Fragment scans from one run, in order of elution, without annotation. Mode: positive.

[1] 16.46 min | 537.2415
m/z, rel_int [%]
184.0906, 3
267.1161, 2
281.2406, 6
282.0531, 5
297.0632, 3
365.2962, 3
390.9738, 3
437.2948, 2
453.3145, 3
461.5297, 3
477.0714, 3
479.2688, 24
492.1376, 2
493.2365, 3
496.1930, 2
502.2137, 3
504.1413, 21
505.0895, 2
519.2354, 13
520.1669, 100
528.6943, 17

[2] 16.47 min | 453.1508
m/z, rel_int [%]
104.1056, 58
105.1090, 4
124.9980, 11
165.0284, 2
166.0603, 2
181.0233, 20
182.0280, 1
184.0705, 28
185.0742, 2
240.0958, 20
241.0995, 2
369.1203, 1
453.1500, 100

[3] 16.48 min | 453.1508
m/z, rel_int [%]
104.1201, 25
124.9493, 9
181.0265, 20
183.9755, 13
240.0381, 30
299.0111, 7
312.3698, 6
322.1631, 5
353.2524, 5
375.3730, 9
391.2908, 8
393.2981, 24
394.1346, 6
396.0391, 17
397.1670, 27
409.2376, 20
411.2064, 23
418.3566, 6
434.1386, 7
435.3691, 100
436.3828, 27
444.0480, 7

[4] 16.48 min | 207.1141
m/z, rel_int [%]
91.0531, 100
129.0682, 60
207.1139, 71

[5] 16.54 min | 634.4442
m/z, rel_int [%]
121.0631, 23
131.0684, 7
133.0841, 100
135.0787, 3
147.0785, 14
149.0940, 9
163.1092, 5
165.0885, 27
167.1047, 2
175.0937, 3
177.1095, 23
191.1042, 6
193.1198, 4
209.1140, 11
221.1362, 2
247.2020, 46
273.2166, 6
289.2474, 3
291.2277, 71
317.2440, 2
335.2534, 6
491.2764, 2

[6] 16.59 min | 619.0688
m/z, rel_int [%]
97.0057, 4
146.9797, 6
184.0703, 8
254.3018, 3
266.7203, 3
308.8617, 3
436.2483, 4
451.1580, 100
560.2429, 9
561.2615, 9

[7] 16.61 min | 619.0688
m/z, rel_int [%]
155.0419, 7
451.2568, 34
509.2847, 3
559.3691, 8
560.3229, 7
561.2761, 33
573.3996, 11
574.4410, 5
601.0445, 100
601.7823, 3

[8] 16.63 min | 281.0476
m/z, rel_int [%]
95.1236, 4
109.0556, 5
119.0831, 3
123.0920, 2
154.1922, 3
165.2035, 3
166.1780, 3
183.1760, 3
189.2005, 8
193.2246, 3
197.0812, 3
199.2465, 11
203.1951, 2
223.2609, 4
225.1222, 6
235.2549, 9
236.8011, 5
250.2763, 5
252.9504, 2
263.2901, 100
264.2269, 7
265.1851, 8

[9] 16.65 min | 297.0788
m/z, rel_int [%]
91.0530, 100
95.0844, 14
97.0999, 3
105.0683, 18
109.0996, 9
121.0994, 4
123.1150, 4
129.0679, 9
135.0788, 4
135.1147, 5
147.1142, 3
151.1466, 4
167.0830, 8
169.1565, 6
181.0983, 25
193.0980, 34
205.0979, 42
219.1133, 29
243.2072, 7
261.2177, 10
279.2281, 25
281.0467, 26

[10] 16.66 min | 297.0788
m/z, rel_int [%]
167.1260, 2
181.1557, 8
193.1696, 3
205.0869, 5
219.0918, 51
261.3258, 4
279.2181, 50
281.0352, 100

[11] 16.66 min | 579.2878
m/z, rel_int [%]
95.0843, 2
117.0083, 11
331.1255, 31
337.0171, 4
369.1773, 7
377.0857, 15
387.1872, 72
393.0813, 4
409.1115, 20
433.1476, 94
465.1729, 100
523.1570, 10

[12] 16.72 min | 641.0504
m/z, rel_int [%]
429.3286, 8
449.3259, 11
450.2875, 6
492.3212, 5
495.2103, 6
505.3069, 7
521.2598, 10
527.2928, 9
555.8518, 12
556.4683, 9
581.1837, 22
583.2475, 86
584.2764, 26
585.3369, 100
586.3093, 8
597.3371, 9
599.1207, 6
609.9134, 7
622.6092, 23
623.5505, 100
624.5897, 29
629.5594, 18

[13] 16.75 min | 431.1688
m/z, rel_int [%]
159.0246, 3
215.0678, 14
223.0558, 3
241.1317, 12
243.0267, 4
271.1570, 30
279.0534, 14
318.9831, 21
320.9140, 7
335.1462, 98
353.1841, 8
375.0819, 86
431.1662, 100

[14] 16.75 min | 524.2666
m/z, rel_int [%]
95.0842, 2
106.0484, 7
119.0839, 4
120.9644, 57
121.0994, 2
129.0527, 3
133.0991, 3
145.9956, 7
164.0059, 72
184.0705, 3
194.9998, 5
203.1761, 6
269.2220, 3
339.2842, 15
361.2685, 59
383.2502, 65
401.2604, 3
463.2141, 3
481.2253, 100
524.2640, 8

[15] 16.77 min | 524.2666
m/z, rel_int [%]
163.9518, 6
339.2791, 29
383.2809, 5
401.2704, 5
463.4286, 3
481.2486, 100
506.3068, 23

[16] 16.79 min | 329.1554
m/z, rel_int [%]
91.0529, 3
98.9828, 20
105.0321, 3
105.0683, 7
117.0683, 2
133.0629, 10
174.9897, 2
187.1088, 100
199.1088, 4
203.0426, 2
209.0927, 13
213.1241, 3
227.1393, 7
268.2593, 25
269.1858, 24

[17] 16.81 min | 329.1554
m/z, rel_int [%]
133.0536, 7
181.0937, 3
182.8596, 4
187.0691, 100
189.1020, 3
193.0482, 5
197.0847, 7
203.0319, 4
207.0528, 7
209.0554, 20
217.1038, 3
223.1124, 5
227.1971, 5
235.1158, 3
250.9837, 20
252.9899, 50
268.3120, 46
269.1388, 87
273.0601, 20
310.2184, 5
311.1427, 22
312.1809, 4

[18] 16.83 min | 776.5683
m/z, rel_int [%]
105.8607, 5
117.0893, 15
131.0668, 5
133.0840, 100
177.1098, 28
184.0704, 53
388.9854, 6
430.1423, 4
583.2429, 5
611.2217, 5
666.5743, 4
748.9835, 4
771.6449, 4

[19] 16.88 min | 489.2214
m/z, rel_int [%]
292.9402, 6
311.1383, 5
315.1120, 4
351.6914, 7
355.1150, 5
363.1426, 5
375.3594, 5
376.1875, 8
377.2769, 13
382.2043, 4
401.1871, 12
403.1363, 6
418.3179, 4
430.1653, 4
431.2754, 17
432.2848, 62
433.3369, 100
443.2634, 11
461.7109, 6
471.1948, 81
472.4648, 17
480.9245, 43

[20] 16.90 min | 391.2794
m/z, rel_int [%]
113.1094, 23
148.9290, 82
167.0026, 15
260.2496, 3
261.0878, 20
279.0957, 100
305.9404, 2
313.1281, 31
335.0595, 20
373.2991, 10

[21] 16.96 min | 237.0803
m/z, rel_int [%]
105.0321, 3
116.9665, 100
134.9767, 11
152.9870, 3
195.0332, 79
223.0605, 7

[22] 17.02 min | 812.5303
m/z, rel_int [%]
184.0311, 3
207.9785, 100
341.3623, 3
454.2684, 6
528.1831, 6
531.4769, 3
592.2823, 4
605.6022, 82
627.6745, 72
645.5543, 15
686.1559, 3
696.6150, 3
709.4424, 4
714.6464, 47
724.7839, 11
725.6378, 78
736.5894, 4
752.5059, 5
759.3018, 3
784.8864, 4
794.3622, 13
795.7397, 6

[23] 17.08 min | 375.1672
m/z, rel_int [%]
211.1816, 3
255.2938, 6
256.2591, 15
263.1588, 6
317.2282, 2
319.1464, 100
329.2040, 6
331.2161, 3
339.3876, 3
343.2625, 4
357.1968, 14
358.2195, 4

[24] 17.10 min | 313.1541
m/z, rel_int [%]
105.1260, 8
149.0505, 7
183.0659, 18
193.2200, 18
195.0604, 7
201.2086, 7
205.1542, 23
207.0691, 41
209.2529, 10
217.1116, 28
235.0886, 94
239.1417, 15
247.2893, 8
253.1939, 9
255.2315, 5
257.2247, 9
263.2303, 8
267.3072, 9
271.1763, 12
281.2362, 13
295.1674, 100
296.2619, 12

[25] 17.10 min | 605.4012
m/z, rel_int [%]
93.0683, 11
95.0843, 100
97.0999, 66
107.0839, 12
109.0997, 91
111.1153, 43
121.0994, 51
123.1151, 46
125.1304, 9
135.1148, 50
137.1309, 23
149.1304, 23
151.1457, 17
153.1254, 8
163.1465, 12
165.1610, 11
184.0712, 7
247.2379, 32
249.2531, 11
265.2486, 98
267.2643, 47
605.4013, 9

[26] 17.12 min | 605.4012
m/z, rel_int [%]
247.1945, 3
265.2449, 6
267.2749, 4
416.7746, 3
425.2479, 2
442.4995, 2
520.2954, 3
531.5917, 4
545.4007, 6
546.3586, 10
547.4954, 100
561.2064, 3
569.2028, 3
570.5413, 2
587.3502, 16
588.4294, 18

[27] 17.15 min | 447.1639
m/z, rel_int [%]
159.0714, 4
177.0466, 7
215.1466, 12
223.0137, 10
241.1059, 5
243.2470, 2
258.9942, 20
271.2063, 15
279.0988, 24
289.2392, 2
335.1241, 95
391.1093, 100
391.9364, 2
429.3489, 4

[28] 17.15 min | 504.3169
m/z, rel_int [%]
104.1052, 6
108.0434, 14
109.0822, 4
133.0846, 12
141.0118, 5
221.9527, 4
301.1243, 5
316.1766, 4
318.7419, 4
319.1052, 6
363.2753, 12
375.1668, 100
431.2285, 67
447.1646, 7
462.3772, 5
479.0206, 4
487.2907, 17

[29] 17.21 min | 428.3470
m/z, rel_int [%]
128.9528, 2
208.9073, 13
269.2852, 8
270.2346, 12
285.0667, 3
287.2155, 2
288.1805, 3
299.0109, 3
309.3631, 5
318.8647, 100
325.2745, 3
340.8235, 6
343.1736, 4
354.1061, 4
368.2148, 7
369.1768, 2
371.1063, 3
383.7727, 3
393.2081, 6
410.2676, 20
411.2661, 11
412.3265, 3

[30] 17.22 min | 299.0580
m/z, rel_int [%]
95.0844, 34
97.0999, 13
97.8722, 11
109.1001, 31
111.0425, 26
123.1150, 17
141.9617, 12
146.0231, 11
159.1150, 30
183.1734, 17
184.8473, 11
192.0279, 11
197.8550, 13
211.1448, 26
225.9712, 10
227.9218, 42
248.8269, 13
253.1913, 100
268.2612, 49
281.1883, 24
282.1410, 57

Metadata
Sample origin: Homo sapiens
Instrument: LTQ Orbitrap Velos
Material: cultured lung cells, lipid extract
Time: 36 h
Strain: Calu-3
Extract: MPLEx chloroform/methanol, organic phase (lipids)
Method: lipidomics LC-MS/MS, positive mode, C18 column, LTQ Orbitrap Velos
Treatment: pandemic H1N1 influenza virus (Cal04)
Title: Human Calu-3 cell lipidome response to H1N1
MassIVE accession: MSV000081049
